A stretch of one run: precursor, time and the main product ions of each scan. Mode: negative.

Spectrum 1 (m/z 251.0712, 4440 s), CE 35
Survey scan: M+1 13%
MZ	I(rel)
104.946	7
143.142	4
146.062	20
149.018	11
181.837	6
207.994	100
214.929	17
221.055	3
222.127	38
223.127	55
224.177	6
232.277	7
233.220	16
236.089	4

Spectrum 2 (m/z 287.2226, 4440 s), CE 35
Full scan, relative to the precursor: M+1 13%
MZ	I(rel)
171.093	4
195.951	1
227.278	96
240.844	2
249.220	1
251.187	7
258.119	4
267.225	2
269.219	100

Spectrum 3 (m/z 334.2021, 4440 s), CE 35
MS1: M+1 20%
MZ	I(rel)
106.950	1
119.133	1
163.074	8
163.971	2
180.012	100
206.123	4
228.178	4
290.225	15
315.953	1

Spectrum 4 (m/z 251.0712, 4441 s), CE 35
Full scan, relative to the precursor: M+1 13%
MZ	I(rel)
82.054	2
142.996	3
153.189	2
162.809	3
177.801	5
183.126	11
194.213	11
205.997	20
207.165	28
208.097	66
209.181	28
210.102	32
214.018	7
215.996	6
222.138	39
223.078	100
224.049	4
224.880	6
232.987	11
234.971	6
237.146	6

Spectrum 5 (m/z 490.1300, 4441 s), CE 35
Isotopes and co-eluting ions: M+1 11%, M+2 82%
MZ	I(rel)
452.334	3
454.282	100
455.328	2
472.178	1

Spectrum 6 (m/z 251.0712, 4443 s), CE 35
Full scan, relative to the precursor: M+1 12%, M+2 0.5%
MZ	I(rel)
104.972	6
124.018	3
139.162	3
149.036	16
153.154	5
160.807	9
172.823	3
179.219	13
180.154	9
193.951	5
195.034	14
206.093	5
207.069	59
208.156	41
209.116	23
212.814	3
214.881	30
222.174	49
223.077	100
224.159	15
233.286	9
246.097	3

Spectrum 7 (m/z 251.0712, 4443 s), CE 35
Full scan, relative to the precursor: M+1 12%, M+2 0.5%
MZ	I(rel)
97.002	5
105.036	8
117.084	6
127.125	5
163.116	6
164.957	4
167.114	5
181.035	5
183.077	7
184.101	6
191.056	6
205.123	5
206.040	11
207.146	52
208.112	100
209.216	22
209.946	10
216.753	11
222.003	24
223.035	31
224.013	24
233.031	13

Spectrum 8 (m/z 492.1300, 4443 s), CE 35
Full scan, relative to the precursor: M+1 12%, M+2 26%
MZ	I(rel)
202.763	2
384.311	2
445.522	1
454.226	39
455.343	13
456.239	100

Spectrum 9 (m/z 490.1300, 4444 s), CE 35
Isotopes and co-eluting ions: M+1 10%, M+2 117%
MZ	I(rel)
200.915	2
418.318	1
432.881	1
445.307	1
452.250	2
454.233	100
455.188	3
472.335	2

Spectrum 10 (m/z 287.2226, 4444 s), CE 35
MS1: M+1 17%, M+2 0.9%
MZ	I(rel)
113.000	2
126.967	2
157.915	2
171.121	2
175.089	3
211.178	4
227.182	100
229.017	3
230.981	2
242.304	2
244.101	1
244.802	1
251.301	2
252.186	8
260.268	3
267.221	6
269.249	93
270.218	61
271.053	7
272.154	2

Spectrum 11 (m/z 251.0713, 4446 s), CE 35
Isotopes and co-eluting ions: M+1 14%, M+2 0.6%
MZ	I(rel)
105.013	12
134.017	6
145.964	4
149.178	12
174.026	4
179.139	34
180.934	4
183.052	15
193.065	5
194.015	6
195.056	14
207.147	60
208.017	35
209.081	24
214.933	42
222.065	64
223.119	100
233.074	16

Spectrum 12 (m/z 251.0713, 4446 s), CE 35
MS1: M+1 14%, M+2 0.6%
MZ	I(rel)
143.148	4
149.026	5
162.808	18
169.078	6
179.988	6
182.169	7
183.002	4
194.116	6
195.138	14
206.076	12
207.169	47
208.194	100
209.138	42
210.220	12
214.969	10
215.969	13
216.932	16
221.989	41
223.124	45
224.128	27
233.281	11
235.192	4

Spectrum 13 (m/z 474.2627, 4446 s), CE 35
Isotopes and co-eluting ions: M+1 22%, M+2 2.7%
MZ	I(rel)
213.866	2
277.347	100
430.014	1
436.311	1

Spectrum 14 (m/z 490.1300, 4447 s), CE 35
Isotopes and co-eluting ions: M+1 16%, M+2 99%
MZ	I(rel)
452.158	7
454.177	100
455.253	4
471.274	1

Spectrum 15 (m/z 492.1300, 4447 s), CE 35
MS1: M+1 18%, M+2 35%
MZ	I(rel)
433.385	1
445.511	2
448.234	3
454.209	50
455.451	36
456.238	100
457.246	2
473.311	2

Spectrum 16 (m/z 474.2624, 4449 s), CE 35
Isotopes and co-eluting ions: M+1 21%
MZ	I(rel)
214.050	1
277.269	100

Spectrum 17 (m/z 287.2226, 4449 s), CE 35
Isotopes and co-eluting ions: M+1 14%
MZ	I(rel)
137.118	2
143.027	2
155.114	2
158.142	4
167.882	2
177.960	4
198.012	2
223.934	1
227.148	48
228.205	100
243.253	1
250.226	2
252.169	8
255.316	4
259.130	4
262.135	5
269.214	42
270.233	69
271.024	2

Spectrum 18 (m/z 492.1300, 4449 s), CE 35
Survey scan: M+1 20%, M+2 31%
MZ	I(rel)
295.196	1
454.222	51
455.212	11
456.247	100
457.197	4

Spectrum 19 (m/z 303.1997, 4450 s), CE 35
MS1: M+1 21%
MZ	I(rel)
259.111	2
285.319	100
287.181	2

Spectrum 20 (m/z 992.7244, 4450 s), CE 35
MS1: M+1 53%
MZ	I(rel)
825.000	34
837.668	45
845.601	24
877.144	17
894.153	85
956.234	100
968.805	28
974.732	39

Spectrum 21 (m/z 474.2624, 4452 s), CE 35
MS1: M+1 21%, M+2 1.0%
MZ	I(rel)
214.132	2
277.245	100

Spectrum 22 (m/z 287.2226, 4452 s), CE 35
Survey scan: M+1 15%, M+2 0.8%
MZ	I(rel)
113.138	5
126.838	2
141.175	4
187.160	2
188.182	2
199.000	2
200.874	4
210.978	1
216.113	2
227.228	100
228.264	95
243.996	15
244.997	10
251.251	9
252.138	11
252.781	1
260.239	5
267.326	12
268.305	8
269.271	49
270.305	77
271.206	10

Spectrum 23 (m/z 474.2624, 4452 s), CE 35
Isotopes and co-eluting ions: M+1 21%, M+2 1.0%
MZ	I(rel)
213.977	4
277.251	100
278.311	85
387.311	1
429.069	2
431.280	2
439.334	2
440.294	2
456.916	2
457.815	2

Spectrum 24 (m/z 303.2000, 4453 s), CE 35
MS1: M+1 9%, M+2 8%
MZ	I(rel)
259.293	2
285.194	100
287.391	4

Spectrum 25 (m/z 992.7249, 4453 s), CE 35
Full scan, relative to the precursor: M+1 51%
MZ	I(rel)
689.454	41
706.160	22
707.772	34
779.295	36
818.919	27
924.079	81
946.468	100
975.802	22

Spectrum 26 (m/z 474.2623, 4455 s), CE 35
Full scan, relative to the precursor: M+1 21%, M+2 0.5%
MZ	I(rel)
234.235	1
277.230	74
278.300	100
421.177	1
431.369	1
440.065	2
457.980	1

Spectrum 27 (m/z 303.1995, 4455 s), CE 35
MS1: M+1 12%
MZ	I(rel)
259.086	1
285.262	100
287.228	2

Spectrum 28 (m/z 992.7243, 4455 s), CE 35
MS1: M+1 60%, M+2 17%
MZ	I(rel)
689.795	59
744.031	17
848.889	49
855.237	53
873.008	51
910.130	34
946.845	25
962.303	20
974.643	100

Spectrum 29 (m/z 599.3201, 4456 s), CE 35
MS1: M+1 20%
MZ	I(rel)
179.985	8
222.805	11
240.946	60
260.900	6
283.340	100
290.095	8
291.108	7
308.239	5
315.152	23
374.953	5
380.651	15
419.403	54
452.466	7
511.269	18
537.664	18
544.857	6
553.270	6
554.611	10
562.529	8
580.788	33
581.598	39
583.614	10

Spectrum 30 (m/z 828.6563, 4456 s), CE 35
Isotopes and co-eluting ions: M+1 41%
MZ	I(rel)
279.239	41
309.310	15
426.190	8
461.942	52
474.223	10
498.152	39
502.323	16
642.901	26
722.691	13
746.121	52
760.637	23
767.287	13
770.499	24
782.592	100
810.981	6

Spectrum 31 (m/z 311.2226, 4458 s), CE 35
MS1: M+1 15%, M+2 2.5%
MZ	I(rel)
139.151	1
155.051	2
169.089	4
171.018	7
181.097	7
183.000	13
184.054	2
184.996	3
197.138	4
199.180	7
201.106	31
211.213	4
223.244	47
225.089	2
231.258	5
235.257	16
248.915	2
251.045	2
253.213	8
267.305	4
275.331	40
293.335	100

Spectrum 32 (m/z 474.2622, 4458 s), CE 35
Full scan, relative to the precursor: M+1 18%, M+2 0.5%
MZ	I(rel)
214.092	2
277.236	100
278.323	94
429.217	3
431.159	1
439.290	2
457.050	3

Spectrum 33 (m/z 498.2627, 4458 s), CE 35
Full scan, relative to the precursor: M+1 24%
MZ	I(rel)
163.028	1
177.131	1
203.241	3
214.110	4
223.200	2
257.201	25
301.308	100
438.400	3
440.063	1
460.264	2
462.173	17
463.214	1
480.385	2

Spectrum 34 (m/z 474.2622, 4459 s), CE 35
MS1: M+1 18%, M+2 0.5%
MZ	I(rel)
144.813	1
214.172	1
277.330	13
279.265	100
382.977	1
414.165	1
430.321	2
440.209	3
441.054	1
457.880	2

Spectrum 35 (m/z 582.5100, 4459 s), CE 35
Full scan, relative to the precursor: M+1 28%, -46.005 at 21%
MZ	I(rel)
258.121	1
309.008	2
359.042	2
376.077	3
434.227	3
450.977	2
454.718	2
462.161	8
465.859	2
509.928	2
511.326	2
519.358	1
522.657	3
536.634	100
537.728	4
538.564	4
544.226	5
546.039	10
564.231	6
565.252	2

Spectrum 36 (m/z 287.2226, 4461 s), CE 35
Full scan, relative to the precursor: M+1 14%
MZ	I(rel)
99.095	1
143.019	3
169.122	2
199.141	2
220.997	1
225.183	2
227.253	100
239.040	1
241.207	5
250.064	1
251.242	5
252.078	1
253.167	1
258.186	1
259.231	1
267.262	8
269.225	83
270.312	2
271.135	1

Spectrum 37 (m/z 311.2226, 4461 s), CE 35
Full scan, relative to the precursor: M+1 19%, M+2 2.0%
MZ	I(rel)
165.087	2
169.194	5
171.099	15
181.175	6
183.001	17
184.087	3
185.127	7
197.077	5
199.200	3
201.076	53
211.079	4
223.218	35
231.249	4
235.194	11
249.230	3
253.241	4
267.157	4
267.996	2
269.186	2
275.224	55
291.316	4
293.235	100

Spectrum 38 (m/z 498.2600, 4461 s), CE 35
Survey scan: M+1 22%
MZ	I(rel)
214.089	3
257.283	24
301.350	100
459.973	1
462.238	9
479.418	2

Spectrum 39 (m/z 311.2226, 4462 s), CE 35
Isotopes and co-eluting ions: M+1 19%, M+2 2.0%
MZ	I(rel)
141.049	11
185.200	6
195.118	4
201.209	2
202.163	3
203.197	5
212.968	3
223.161	3
225.240	6
237.193	4
239.162	2
241.281	5
251.237	28
253.290	100
267.228	38
269.253	20
276.269	6
277.069	11
293.275	10
295.202	97
296.023	4
297.220	6

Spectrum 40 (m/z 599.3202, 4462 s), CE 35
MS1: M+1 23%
MZ	I(rel)
223.055	11
241.022	14
283.286	100
315.034	27
332.148	7
337.217	8
380.274	4
419.418	74
436.328	8
437.247	9
451.692	7
479.437	9
484.249	3
501.673	11
502.999	4
511.385	7
553.462	7
554.360	6
555.150	4
563.224	4
580.309	10
581.344	44

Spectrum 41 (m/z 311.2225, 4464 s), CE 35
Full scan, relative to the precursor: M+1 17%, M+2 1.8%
MZ	I(rel)
155.116	2
171.047	12
181.165	6
182.910	20
183.992	4
185.123	7
197.112	6
199.105	3
201.084	63
209.211	2
211.124	6
215.157	3
223.208	23
225.201	3
235.215	8
237.148	3
247.306	2
251.308	2
253.234	3
275.210	49
291.236	2
293.347	100

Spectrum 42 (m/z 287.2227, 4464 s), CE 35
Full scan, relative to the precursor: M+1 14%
MZ	I(rel)
113.143	2
127.040	2
143.075	1
144.811	2
156.897	2
169.076	6
207.232	3
213.246	2
218.941	2
223.246	3
225.263	8
227.216	94
229.052	2
239.291	3
241.224	2
243.117	5
249.100	10
251.105	20
251.844	2
267.264	9
269.284	100
271.303	3

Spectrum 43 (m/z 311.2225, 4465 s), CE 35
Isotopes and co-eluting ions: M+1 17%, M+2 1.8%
MZ	I(rel)
141.012	5
155.054	8
171.035	7
183.207	5
185.074	4
194.959	3
199.087	3
200.080	2
202.144	3
203.070	4
224.878	4
241.118	2
251.236	29
253.276	100
269.265	22
275.251	5
276.259	3
277.064	6
293.213	7
294.196	6
295.291	78
296.936	11

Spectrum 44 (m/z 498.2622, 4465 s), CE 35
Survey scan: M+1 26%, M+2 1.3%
MZ	I(rel)
203.228	4
213.780	9
224.198	1
246.187	2
294.147	1
301.247	100
312.251	1
323.187	3
387.397	2
391.144	2
415.338	3
421.333	2
438.464	1
453.246	5
461.401	1
462.436	3
463.197	10
464.295	5
469.425	4
481.190	3
482.395	2
485.547	2

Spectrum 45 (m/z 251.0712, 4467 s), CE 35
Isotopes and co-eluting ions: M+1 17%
MZ	I(rel)
83.032	5
105.044	4
120.987	14
136.118	8
148.967	7
149.996	4
160.888	8
168.848	4
169.912	12
179.190	8
189.233	4
194.110	21
205.955	10
207.106	71
208.169	40
209.234	35
212.963	5
214.889	75
222.214	28
223.121	100
233.175	30
235.133	4

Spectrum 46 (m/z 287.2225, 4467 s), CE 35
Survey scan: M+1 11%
MZ	I(rel)
92.969	2
127.081	3
138.956	1
141.091	3
183.123	2
200.893	1
202.132	1
225.286	5
227.285	66
229.175	2
239.053	4
241.173	2
243.139	12
244.068	4
245.106	2
248.833	3
251.186	12
257.283	2
267.157	9
269.182	100

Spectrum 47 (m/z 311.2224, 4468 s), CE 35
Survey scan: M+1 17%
MZ	I(rel)
127.129	4
141.030	4
155.133	10
157.039	2
185.053	2
194.968	1
199.157	3
201.022	6
202.211	2
225.246	7
233.247	3
235.218	7
251.263	31
253.246	100
267.336	38
269.114	16
269.970	2
277.016	11
284.883	1
295.214	71
295.928	3
296.789	3

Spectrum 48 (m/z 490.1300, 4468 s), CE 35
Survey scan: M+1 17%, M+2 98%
MZ	I(rel)
452.309	3
453.106	2
454.178	100
455.177	4

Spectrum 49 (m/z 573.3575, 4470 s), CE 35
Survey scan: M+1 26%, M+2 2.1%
MZ	I(rel)
185.179	7
275.152	14
277.147	11
284.236	3
301.354	5
311.174	9
372.426	5
408.305	11
426.442	67
431.488	2
443.475	100
444.454	3
471.320	6
477.669	2
499.491	4
517.928	2
519.523	3
527.091	2
535.241	4
545.601	2
555.456	61
556.480	3

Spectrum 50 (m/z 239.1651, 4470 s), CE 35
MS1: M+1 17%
MZ	I(rel)
70.931	10
84.902	2
111.015	1
114.972	19
167.058	25
177.134	4
179.144	17
183.097	2
193.159	2
195.193	29
199.200	1
202.965	5
221.178	100

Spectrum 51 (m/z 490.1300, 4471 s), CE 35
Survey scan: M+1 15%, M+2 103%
MZ	I(rel)
444.343	1
454.193	100
455.204	3

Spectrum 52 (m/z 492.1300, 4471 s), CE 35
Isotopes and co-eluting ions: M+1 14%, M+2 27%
MZ	I(rel)
388.069	1
418.305	4
424.425	3
454.283	49
455.311	20
456.256	100
457.153	4
473.723	1
474.384	1
477.013	1

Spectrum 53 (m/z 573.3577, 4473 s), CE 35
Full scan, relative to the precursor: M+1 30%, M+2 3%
MZ	I(rel)
185.193	5
232.768	3
275.252	7
277.250	9
293.239	3
295.234	13
311.333	8
313.288	2
329.347	4
372.328	7
403.485	2
408.325	8
425.708	23
426.411	60
431.426	2
443.438	100
471.551	4
501.466	2
529.066	3
537.240	4
555.436	71
556.573	2

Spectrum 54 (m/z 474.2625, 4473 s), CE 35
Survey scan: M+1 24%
MZ	I(rel)
214.064	2
277.329	100
429.690	1
430.469	3
436.164	2
438.138	1

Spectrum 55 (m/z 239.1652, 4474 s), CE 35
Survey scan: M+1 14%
MZ	I(rel)
70.905	9
85.019	2
111.070	4
113.007	1
114.908	22
167.203	40
177.179	7
179.173	12
195.166	31
202.967	5
211.202	2
221.109	100
221.750	2

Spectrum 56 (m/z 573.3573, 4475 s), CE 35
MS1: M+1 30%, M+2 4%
MZ	I(rel)
185.210	5
217.166	2
275.179	13
276.059	3
277.167	11
311.367	7
329.332	4
372.352	10
408.366	9
409.202	2
426.435	74
427.368	7
431.222	2
443.341	100
444.331	6
507.453	2
526.930	2
528.818	3
535.348	3
537.183	7
555.447	80
556.467	2

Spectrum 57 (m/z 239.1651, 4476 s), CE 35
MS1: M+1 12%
MZ	I(rel)
70.892	6
85.049	2
110.880	3
114.998	17
129.154	1
167.044	28
177.109	3
179.139	12
183.138	1
195.112	20
200.811	2
202.914	5
211.151	2
221.240	100

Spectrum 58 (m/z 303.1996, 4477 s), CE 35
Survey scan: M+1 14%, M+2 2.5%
MZ	I(rel)
285.211	100
287.341	2

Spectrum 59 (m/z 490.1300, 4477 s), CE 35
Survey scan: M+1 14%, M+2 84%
MZ	I(rel)
287.048	1
417.977	2
443.721	7
452.138	5
454.333	100

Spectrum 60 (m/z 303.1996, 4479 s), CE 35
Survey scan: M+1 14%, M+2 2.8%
MZ	I(rel)
285.211	100
287.234	2

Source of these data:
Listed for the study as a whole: food metagenome, blank sample
MS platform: LTQ-FT (Thermo Fisher Scientific)
This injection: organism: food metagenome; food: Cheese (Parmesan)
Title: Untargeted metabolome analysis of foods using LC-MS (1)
